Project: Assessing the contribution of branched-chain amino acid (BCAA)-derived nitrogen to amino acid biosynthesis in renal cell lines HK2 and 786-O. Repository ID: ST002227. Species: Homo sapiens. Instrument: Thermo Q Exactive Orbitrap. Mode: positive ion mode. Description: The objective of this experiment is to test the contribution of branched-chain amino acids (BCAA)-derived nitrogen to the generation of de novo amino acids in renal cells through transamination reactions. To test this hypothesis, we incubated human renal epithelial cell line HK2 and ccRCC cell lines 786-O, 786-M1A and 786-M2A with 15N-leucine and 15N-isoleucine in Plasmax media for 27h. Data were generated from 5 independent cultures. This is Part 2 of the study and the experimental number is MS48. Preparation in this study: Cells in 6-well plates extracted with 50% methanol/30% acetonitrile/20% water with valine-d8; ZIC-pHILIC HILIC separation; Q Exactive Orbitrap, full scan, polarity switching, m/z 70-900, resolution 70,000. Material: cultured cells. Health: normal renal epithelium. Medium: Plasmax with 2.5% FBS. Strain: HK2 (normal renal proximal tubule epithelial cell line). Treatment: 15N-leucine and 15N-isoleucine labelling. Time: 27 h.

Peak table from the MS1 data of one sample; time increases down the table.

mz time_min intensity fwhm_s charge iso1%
217.154 2.62 2.2e5 6 - -
142.122 2.62 2.2e5 28 - -
226.179 2.62 2.2e5 13 - -
257.087 2.62 2.2e5 5 - -
183.101 2.62 2.1e5 6 - -
116.070 2.62 2.1e5 15 - -
257.098 2.62 2.0e5 5 - -
156.101 2.62 2.0e5 14 - -
102.037 2.62 2.0e5 5 - -
258.169 2.62 1.9e5 4 - -
291.100 2.62 1.9e5 5 - -
166.086 2.62 1.8e5 8 - -
225.123 2.62 1.7e5 10 - -
302.195 2.62 1.6e5 6 - -
212.127 2.62 1.5e5 9 - -
139.086 2.62 1.5e5 19 - -
128.106 2.62 1.5e5 108 - -
360.361 2.62 1.4e5 4 - -
195.112 2.62 1.4e5 5 - -
416.211 2.62 1.4e5 6 - -
140.107 2.62 1.3e5 7 - -
200.127 2.62 1.3e5 13 - -
102.055 2.62 1.2e5 14 - -
460.237 2.62 1.2e5 5 - -
518.320 2.62 1.0e5 5 - -
168.101 2.62 9.9e4 10 - -
268.153 2.62 9.3e4 23 - -
167.092 2.64 1.1e6 6 - -
213.073 2.64 1.0e6 6 - -
284.294 2.64 9.8e5 15 1 29
196.063 2.64 6.2e5 5 - -
125.070 2.64 6.0e5 18 - -
226.128 2.64 5.7e5 6 - -
231.083 2.64 5.0e5 6 - -
130.086 2.64 4.1e5 64 - -
304.211 2.64 3.7e5 8 - -
245.062 2.64 3.1e5 5 - -
240.107 2.64 3.1e5 6 - -
210.110 2.64 3.0e5 8 - -
203.138 2.64 2.8e5 10 - -
158.081 2.64 2.7e5 15 - -
139.050 2.64 2.6e5 8 - -
147.076 2.64 2.4e5 5 - -
231.071 2.64 2.3e5 5 - -
153.102 2.64 2.3e5 10 - -
529.355 2.64 2.3e5 6 - -
281.085 2.64 2.3e5 5 - -
121.039 2.64 2.2e5 5 - -
126.055 2.64 2.0e5 5 - -
170.092 2.64 2.0e5 5 - -
154.086 2.64 1.9e5 8 - -
128.070 2.64 1.7e5 16 - -
286.309 2.64 1.6e5 9 - -
227.102 2.64 1.5e5 24 - -
144.138 2.64 1.4e5 13 - -
152.070 2.64 1.3e5 11 - -
112.075 2.64 1.1e5 15 - -
188.091 2.64 1.0e5 14 - -
216.122 2.64 9.3e4 14 - -
188.066 2.64 9.2e4 5 - -
216.066 2.67 6.2e5 9 - -
168.065 2.67 5.5e5 8 - -
250.092 2.67 3.5e5 6 - -
150.054 2.67 3.4e5 8 - -
440.146 2.67 1.5e5 5 - -
148.096 2.67 1.3e5 11 - -
298.346 2.67 1.1e5 8 - -
109.064 2.67 9.6e4 52 - -
272.184 2.67 9.0e4 18 - -
98.984 2.69 5.1e5 4 - -
86.060 2.69 4.9e5 207 - -
269.052 2.69 2.3e5 9 - -
236.072 2.69 1.5e5 40 - -
174.112 2.69 1.0e5 30 - -
375.016 2.69 9.4e4 5 - -
250.050 2.71 3.2e5 41 - -
160.096 2.71 1.2e5 48 - -
169.060 2.71 8.8e4 9 - -
212.104 2.71 8.7e4 9 - -
172.096 2.73 4.0e5 49 - -
180.159 2.73 1.4e5 66 - -
369.350 2.73 1.1e5 8 - -
179.127 2.73 8.6e4 8 - -
235.080 2.75 2.1e5 41 - -
244.153 2.75 1.4e5 14 - -
261.159 2.75 1.3e5 9 - -
733.554 2.75 1.2e5 5 - -
212.084 2.75 1.1e5 11 - -
275.102 2.75 8.8e4 11 - -
113.070 2.77 1.3e5 10 - -
146.165 2.79 1.9e5 46 - -
145.979 2.79 9.3e4 17 - -
134.027 2.81 7.0e5 9 - -
159.062 2.81 1.3e5 8 - -
164.091 2.81 8.7e4 10 - -
105.953 2.83 1.5e5 89 - -
220.100 2.83 1.1e5 18 - -
213.184 2.83 9.8e4 13 - -
88.075 2.86 6.1e5 21 - -
346.072 2.86 1.8e5 18 - -
